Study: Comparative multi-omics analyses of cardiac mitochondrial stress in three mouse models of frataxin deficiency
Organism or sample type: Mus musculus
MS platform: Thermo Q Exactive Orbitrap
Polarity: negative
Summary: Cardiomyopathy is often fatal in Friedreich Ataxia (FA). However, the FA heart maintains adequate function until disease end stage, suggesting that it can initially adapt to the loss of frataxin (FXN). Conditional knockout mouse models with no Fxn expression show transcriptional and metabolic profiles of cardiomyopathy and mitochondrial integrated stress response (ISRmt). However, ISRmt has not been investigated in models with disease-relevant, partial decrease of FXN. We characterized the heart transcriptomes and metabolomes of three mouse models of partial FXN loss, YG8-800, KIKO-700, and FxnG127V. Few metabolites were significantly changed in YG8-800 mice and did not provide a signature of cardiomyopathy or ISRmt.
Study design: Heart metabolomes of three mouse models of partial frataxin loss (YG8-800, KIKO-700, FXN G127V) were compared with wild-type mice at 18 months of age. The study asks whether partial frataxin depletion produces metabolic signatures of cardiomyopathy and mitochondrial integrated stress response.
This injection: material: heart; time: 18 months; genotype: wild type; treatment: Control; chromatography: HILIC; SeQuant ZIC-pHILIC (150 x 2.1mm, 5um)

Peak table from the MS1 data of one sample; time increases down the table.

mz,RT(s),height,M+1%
173.045,713,6.8e4,-
217.083,713,6.4e4,-
198.008,713,5.6e4,-
503.162,713,4.4e4,-
219.034,713,4.2e4,-
547.083,713,3.7e4,-
369.026,713,3.6e4,-
177.031,713,2.9e4,-
149.988,713,2.9e4,-
261.073,714,2.8e5,-
145.051,714,2.1e5,-
367.105,714,1.4e5,-
144.006,714,1.2e5,-
283.030,714,1.1e5,-
355.041,714,8.5e4,-
361.007,714,8.2e4,-
172.958,714,7.7e4,-
88.988,714,7.0e4,-
166.054,714,6.5e4,-
242.052,714,6.3e4,-
189.040,714,5.0e4,-
278.981,714,4.0e4,-
447.004,714,3.7e4,-
119.031,714,3.1e4,-
149.034,714,2.9e4,-
162.041,716,1.4e5,-
300.049,716,1.4e5,-
154.062,716,8.0e4,-
190.036,716,7.4e4,-
390.981,716,6.9e4,-
223.020,716,6.0e4,-
116.929,716,5.7e4,-
233.078,716,4.8e4,-
243.062,716,4.4e4,-
274.991,716,3.8e4,-
366.109,716,3.5e4,-
116.972,716,3.2e4,-
194.906,717,2.1e5,-
308.099,717,1.4e5,-
357.104,717,1.3e5,-
540.053,717,1.0e5,-
217.119,717,7.9e4,-
236.024,717,6.7e4,-
372.971,717,4.9e4,-
326.026,717,4.7e4,-
103.004,717,4.6e4,-
195.906,717,3.5e4,-
191.011,717,3.2e4,-
187.061,717,3.0e4,-
112.955,717,2.8e4,-
245.125,717,2.7e4,-
180.030,717,2.7e4,-
306.049,717,2.6e4,-
155.071,717,2.5e4,-
105.019,718,3.6e5,-
326.961,718,3.4e5,-
212.963,718,2.9e5,-
478.090,718,2.8e5,-
351.070,718,2.3e5,-
282.999,718,1.3e5,-
344.971,718,8.7e4,-
318.059,718,8.5e4,-
156.067,718,8.2e4,-
320.075,718,6.4e4,-
182.046,718,5.2e4,-
404.938,718,4.8e4,-
230.973,718,4.8e4,-
249.983,718,4.1e4,-
250.981,718,4.0e4,-
266.088,718,3.8e4,-
310.072,718,3.2e4,-
238.039,718,3.0e4,-
100.988,718,2.8e4,-
228.965,718,2.6e4,-
264.041,718,2.5e4,-
334.008,719,1.5e5,-
222.015,719,1.5e5,-
554.114,719,1.3e5,-
260.089,719,1.1e5,-
480.112,719,6.9e4,-
317.028,719,6.3e4,-
432.102,719,6.0e4,-
333.059,719,6.0e4,-
335.012,719,5.9e4,-
614.124,719,5.4e4,-
342.966,719,4.9e4,-
263.035,719,3.8e4,-
475.027,719,3.5e4,-
528.003,719,3.2e4,-
525.061,719,2.7e4,-
219.051,719,2.6e4,-
258.038,721,2.3e5,-
281.045,721,1.2e5,-
518.069,721,1.2e5,15
376.065,721,7.9e4,-
281.031,721,6.6e4,-
261.002,721,6.6e4,-
127.004,721,5.8e4,-
560.081,721,5.4e4,-
361.066,721,2.9e4,-
170.998,722,3.3e5,-
122.025,722,1.8e5,-
506.021,722,9.6e4,-
296.021,722,6.3e4,-
333.023,722,6.3e4,-
150.992,722,5.4e4,-
351.033,722,4.1e4,-
348.909,722,3.8e4,-
423.008,722,3.1e4,-
124.052,722,3.1e4,-
150.042,722,2.9e4,-
448.996,722,2.6e4,-
116.072,723,3.6e5,-
468.032,723,2.3e5,-
71.014,723,1.4e5,-
372.070,723,1.1e5,-
486.043,723,1.1e5,-
430.052,723,7.6e4,-
316.020,723,6.0e4,-
731.011,723,3.7e4,-
234.002,723,3.1e4,-
135.020,723,2.6e4,-
272.018,723,2.5e4,-
221.025,724,2.2e5,-
267.990,724,5.5e4,-
472.063,724,5.5e4,-
656.053,724,4.2e4,-
678.035,724,4.1e4,-
523.019,724,3.4e4,-
139.040,724,3.4e4,-
312.999,724,3.1e4,-
176.035,724,3.0e4,-
538.979,726,3.8e5,17
537.016,726,3.6e5,11
253.009,726,3.6e5,7
365.002,726,3.3e5,-
366.966,726,2.9e5,9
384.976,726,2.4e5,14
709.030,726,1.7e5,-
179.014,726,1.6e5,-
475.062,726,1.2e5,-
371.019,726,1.1e5,-
351.006,726,1.1e5,28
250.973,726,9.3e4,-
303.048,726,9.0e4,-
268.974,726,8.9e4,-
85.757,726,7.7e4,-
157.014,726,7.1e4,-
420.998,726,7.1e4,-
177.004,726,6.4e4,-
211.001,726,5.0e4,-
595.021,726,4.4e4,-
828.066,726,4.1e4,-
166.015,726,3.1e4,-
177.048,726,2.8e4,-
380.976,726,2.6e4,-
390.044,727,1.6e5,-
310.994,727,1.6e5,-
573.040,727,8.6e4,-
404.991,727,8.6e4,-
153.019,727,8.3e4,-
349.018,727,7.5e4,-
271.932,727,5.7e4,-
152.996,727,5.6e4,-
168.030,727,4.6e4,-
469.036,727,4.3e4,-
558.998,727,4.1e4,-
142.016,727,4.0e4,-
319.044,727,3.5e4,-
382.094,727,3.4e4,-
268.937,727,3.2e4,-
415.041,728,1.4e5,-
326.989,728,1.2e5,-
417.091,728,9.0e4,-
268.983,728,9.0e4,-
389.030,728,6.0e4,-
620.126,728,4.7e4,-
387.014,728,3.6e4,-
173.082,728,3.4e4,-
170.990,728,3.0e4,-
470.037,728,2.9e4,-
448.113,729,2.1e5,14
730.078,729,9.1e4,-
245.078,729,7.1e4,-
752.060,729,6.0e4,-
156.998,729,5.1e4,-
444.943,729,3.9e4,-
386.981,729,3.7e4,-
115.051,729,3.4e4,-
460.993,729,3.0e4,-
370.022,729,2.7e4,-
189.031,729,2.6e4,-
354.027,731,1.2e5,-
383.015,731,3.2e4,-
270.029,731,3.1e4,-
485.058,731,2.8e4,-
131.035,732,3.8e5,7
122.025,732,1.8e5,-
580.047,732,5.6e4,-
271.105,732,3.0e4,-
391.033,732,2.7e4,-
598.036,733,2.5e5,18
156.030,733,1.3e5,-
620.018,733,8.4e4,-
175.038,733,5.9e4,-
313.044,734,9.0e4,-
475.046,734,7.7e4,-
427.052,734,7.6e4,-
171.041,734,5.7e4,-
325.015,734,4.7e4,-
337.056,734,4.3e4,-
80.975,734,3.6e4,-
117.039,734,2.6e4,-
149.988,734,2.5e4,-
366.068,736,2.2e5,14
232.010,736,1.1e5,-
384.079,736,8.6e4,-
498.077,736,7.6e4,-
421.063,736,5.1e4,-
401.016,736,3.4e4,-
313.004,736,3.1e4,-
337.041,736,3.0e4,-
134.025,736,2.8e4,-
733.106,736,2.8e4,-
553.048,736,2.7e4,-
255.075,737,3.6e5,8
124.004,737,1.3e5,-
141.019,737,6.8e4,-
421.039,737,5.9e4,-
211.026,737,3.8e4,-
138.056,737,3.4e4,-
772.040,737,2.6e4,-
192.018,738,3.1e5,-
647.064,738,1.1e5,-
264.018,738,1.0e5,-
659.040,738,9.1e4,-
120.981,738,8.6e4,-
273.038,738,7.8e4,-
151.514,738,6.4e4,-
422.954,738,4.2e4,-
401.005,738,3.4e4,-
750.058,739,3.5e5,23
127.999,739,2.1e5,-
78.957,739,1.6e5,-
730.062,739,1.3e5,31
514.068,739,5.8e4,-
177.048,739,3.0e4,-
166.044,739,2.5e4,-
152.010,740,1.3e5,-
627.069,740,1.2e5,-
352.082,740,1.2e5,-
437.006,740,1.1e5,-
203.023,740,6.6e4,-
347.002,740,5.7e4,-
202.026,740,5.3e4,-
331.007,740,3.5e4,-
294.993,740,2.9e4,-
875.033,742,2.1e5,27
106.508,742,1.6e5,-
387.118,742,1.4e5,-
425.793,742,8.2e4,-
567.063,742,5.9e4,-
547.067,742,5.9e4,-
277.013,742,5.2e4,-
203.067,742,5.0e4,-
370.054,742,4.5e4,-
208.018,742,3.8e4,-
371.046,742,3.2e4,-
207.008,742,3.2e4,-
105.019,743,3.5e5,-
85.029,743,3.0e5,-
613.140,743,3.0e5,23
453.065,743,2.8e5,16
670.057,743,1.6e5,32
504.000,743,1.5e5,18
83.014,743,8.4e4,-
151.514,743,6.9e4,-
94.787,743,6.3e4,-
665.215,743,5.7e4,-
442.017,743,4.5e4,-
281.045,743,4.3e4,-
94.785,743,3.2e4,-
208.054,743,3.1e4,-
131.045,743,2.7e4,-
117.075,743,2.6e4,-
252.018,744,3.5e5,-
361.018,744,2.7e5,10
379.028,744,1.3e5,-
168.991,744,1.1e5,-
127.004,744,7.9e4,-
212.006,744,4.7e4,-
437.508,744,4.6e4,-
245.043,744,3.1e4,-
426.255,745,7.4e4,-
130.999,745,6.2e4,-
139.004,745,5.0e4,-
328.022,745,4.0e4,-
130.042,745,3.6e4,-
150.000,745,3.4e4,-
171.030,745,3.1e4,-
180.030,745,2.8e4,-
253.050,746,1.7e5,-
666.064,746,6.5e4,-
173.129,746,5.4e4,-
211.035,746,5.1e4,-
204.051,746,5.0e4,-
217.003,746,4.9e4,-
258.038,746,4.1e4,-
101.036,746,3.8e4,-
463.977,746,3.4e4,-
100.988,746,2.9e4,-
333.059,748,3.3e5,10
157.050,748,1.2e5,-
116.983,748,7.2e4,-
79.956,748,3.8e4,-
253.022,748,3.4e4,-
548.059,748,3.2e4,-
897.014,748,3.1e4,-
142.999,748,2.9e4,-
356.579,749,1.6e5,23
468.058,749,1.0e5,36
186.041,749,9.8e4,-
159.030,749,8.5e4,-
872.082,749,7.0e4,-
628.056,749,5.0e4,-
92.034,749,2.6e4,-
182.010,749,2.6e4,-
427.054,750,9.6e4,-
409.043,750,6.5e4,-
441.033,750,5.7e4,-
394.021,750,5.5e4,-
366.974,750,4.5e4,-
714.165,750,3.9e4,-
439.049,750,3.5e4,-
416.051,751,3.4e5,17
203.104,751,3.0e5,-
434.061,751,2.6e5,-
396.037,751,1.6e5,-
545.982,751,1.5e5,-
774.069,751,1.0e5,-
290.034,751,8.2e4,-
341.004,751,7.0e4,-
381.967,751,6.5e4,-
610.166,751,5.1e4,-
651.053,751,3.7e4,-
231.027,751,3.3e4,-
951.028,751,3.0e4,-
432.045,753,1.6e5,-
643.958,753,1.5e5,-
454.043,753,1.2e5,-
225.023,753,1.1e5,-
484.053,753,7.9e4,-
364.011,753,6.5e4,-
451.049,753,4.8e4,-
741.935,753,4.2e4,-
421.005,753,3.9e4,-
100.040,753,2.7e4,-
449.054,754,3.5e5,-
245.012,754,1.9e5,13
79.957,754,8.8e4,-
190.966,754,6.8e4,-
380.006,754,5.5e4,-
396.001,754,4.6e4,-
149.024,754,4.0e4,-
122.976,754,3.9e4,-
150.001,754,3.8e4,-
686.052,754,3.7e4,-
149.988,754,2.8e4,-
399.046,754,2.8e4,-
166.014,754,2.7e4,-
621.976,755,2.2e5,-
189.052,755,1.6e5,-
719.953,755,9.1e4,-
485.102,755,6.1e4,-
126.003,755,6.0e4,-
386.974,755,4.6e4,-
640.971,755,4.2e4,-
177.032,755,3.4e4,-
220.083,755,2.9e4,-
117.015,756,3.9e5,-
402.995,756,1.8e5,-
138.980,756,1.4e5,-
117.014,756,1.4e5,-
236.957,756,1.3e5,-
342.989,756,6.1e4,-
121.039,756,4.8e4,-
242.047,756,4.0e4,-
165.067,756,2.9e4,-
229.012,758,3.7e5,10
158.925,758,2.6e5,-
103.040,758,1.9e5,-
542.994,758,1.2e5,-
218.946,758,7.5e4,-
404.053,758,6.6e4,-
163.040,758,3.8e4,-
326.989,759,2.0e5,-
684.831,759,1.0e5,-
147.020,759,8.0e4,-
496.863,759,7.5e4,-
237.989,759,5.7e4,-
